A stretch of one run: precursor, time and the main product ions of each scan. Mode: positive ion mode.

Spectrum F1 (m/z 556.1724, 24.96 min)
263.2373:4 293.1775:4 294.1159:5 302.2175:6 371.3497:10 373.1382:4 381.3050:5 407.3705:4 416.2833:4 421.4370:5 423.4313:5 437.4716:4 444.1284:7 451.1754:5 469.4565:5 471.3629:9 474.4184:10 480.3495:5 481.4920:6 482.5821:9 493.4894:6 495.4848:15 496.5229:22 498.4478:25 499.4872:8 509.1744:4 510.5598:4 513.5143:5 520.8267:7 521.5054:5 528.2289:6 537.4858:30 538.4650:100 539.4394:80 546.8192:6 547.5619:23

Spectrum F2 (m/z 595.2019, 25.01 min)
184.1914:7 237.2007:8 238.8208:11 264.8581:27 293.1318:11 295.3146:8 317.2119:10 339.1973:14 353.3708:7 367.2003:11 401.1763:29 403.4778:8 423.2711:12 441.3377:8 445.7480:10 447.4674:9 452.8173:8 457.3269:24 463.4885:20 479.3971:17 493.4854:10 510.2903:8 512.9885:7 517.4844:9 521.2946:27 532.4955:10 534.7247:17 535.4727:62 536.4685:11 537.3924:46 551.5502:12 559.5023:31 576.6901:42 577.5768:100 578.5061:37 586.6406:18

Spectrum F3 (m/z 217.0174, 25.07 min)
95.0705:10 111.0386:5 113.1175:3 114.0069:10 114.9565:7 119.0257:2 129.0233:13 134.9543:5 140.0853:2 145.0332:2 149.0191:3 154.9541:63 156.9613:100 157.9705:5 161.0443:5 171.1031:6 173.0553:56 175.0127:27 175.9678:33 189.2094:6 193.9593:4 199.0343:84

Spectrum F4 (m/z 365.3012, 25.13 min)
95.1089:3 97.0352:34 109.0759:4 111.0927:4 123.1283:8 136.9055:6 139.0479:3 165.1026:6 167.0857:2 191.1371:3 203.0819:5 205.1171:4 209.1647:2 221.0707:4 223.1527:2 233.2591:4 237.3016:3 243.2143:3 245.1251:3 253.1890:4 261.2757:6 267.1447:4 277.2275:6 289.2598:4 291.2606:7 299.3078:4 305.2719:16 307.3357:16 308.1134:3 309.2525:9 319.3824:6 329.3299:13 330.3018:2 333.2386:4 347.2565:100 348.2937:15

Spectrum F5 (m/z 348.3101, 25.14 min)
108.8777:77 109.1004:84 122.8808:79 304.9755:79 330.2768:100 345.9722:74

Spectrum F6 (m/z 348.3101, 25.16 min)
88.9761:5 95.1154:6 96.0734:8 151.0905:44 152.1361:10 181.0825:15 191.1611:11 203.1300:7 206.2155:8 209.2677:4 215.2674:5 218.2205:11 230.1706:11 233.1703:9 238.0291:9 247.3030:7 261.1679:4 274.2518:8 284.1672:5 288.7087:35 290.3064:25 291.2636:18 292.2770:21 299.3564:4 301.1996:4 303.3785:14 304.1340:6 305.0239:11 306.2233:24 308.9355:9 319.2304:6 320.2783:7 321.2829:7 330.2733:100 331.3262:39 340.2669:11

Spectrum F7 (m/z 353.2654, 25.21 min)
81.0372:7 83.0857:5 95.0956:12 97.1265:9 109.0471:24 111.0909:13 123.0215:28 125.0509:7 127.0299:8 137.0917:26 139.0790:5 148.9815:6 151.0835:70 165.0699:28 167.0990:10 177.1579:8 179.1266:11 191.1389:26 193.1091:33 205.1602:6 207.1366:9 211.1022:7 219.1806:7 225.2655:7 233.1457:21 247.1880:8 251.2411:9 265.2057:7 275.2735:8 279.3070:6 293.2045:17 297.1554:8 317.3741:47 334.3324:5 335.2828:100 336.1946:6

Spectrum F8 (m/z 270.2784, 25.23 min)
60.0556:18 95.9967:3 123.1145:2 129.0456:3 137.0960:2 139.1570:2 140.1238:4 144.1470:3 150.0776:4 152.0697:3 158.1820:8 164.1222:4 170.0761:2 172.2122:6 173.1820:5 182.0897:2 184.8954:3 188.0214:4 196.1377:3 196.9451:6 200.2279:5 209.1605:2 210.2157:10 212.1742:3 227.2691:4 228.2896:10 238.2795:3 252.3186:100 253.2277:35

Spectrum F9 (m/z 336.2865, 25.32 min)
95.0298:3 101.9549:1 109.1173:2 123.0063:5 135.1541:4 137.0523:1 138.1476:1 179.1135:2 190.1389:3 195.1640:2 210.1501:2 212.0504:3 213.1905:2 222.1252:2 224.2692:2 236.1821:1 245.1167:2 247.1499:2 248.2129:2 249.2723:2 250.1776:2 259.1968:3 266.3133:1 278.2891:5 279.2010:1 280.1957:2 291.3361:3 293.2147:2 294.2234:7 295.2322:2 300.1655:8 301.2851:3 307.2171:3 318.2753:40 319.2949:14 336.2895:100

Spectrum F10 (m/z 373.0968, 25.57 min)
283.2794:3 311.2889:3 312.3452:3 313.2920:3 315.1106:2 326.3161:4 355.3441:26 357.0955:100

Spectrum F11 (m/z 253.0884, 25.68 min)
59.0788:27 95.0824:4 123.1598:6 137.0792:4 138.1228:8 143.0429:3 150.9366:16 161.0997:2 163.1568:2 165.0031:8 167.1841:3 168.9589:5 175.0206:6 181.1470:2 191.1020:2 193.0298:40 194.9893:69 196.2003:12 197.1107:7 207.2139:11 209.1840:4 210.9692:55 217.1632:10 218.1311:2 225.1943:2 235.1010:100 236.2320:7

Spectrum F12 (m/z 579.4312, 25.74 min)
301.1568:100 302.2007:9 385.2281:4 496.3565:19 505.4596:2 519.4036:5 524.4459:3 561.4775:10 562.4023:36 563.1245:3

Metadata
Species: Homo sapiens
Acquired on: LTQ Orbitrap Velos
Treatment: icMERS-CoV infection
Method: lipidomics, positive mode
Time: 0 hours
Material: Calu-3 2B4 cells
Title: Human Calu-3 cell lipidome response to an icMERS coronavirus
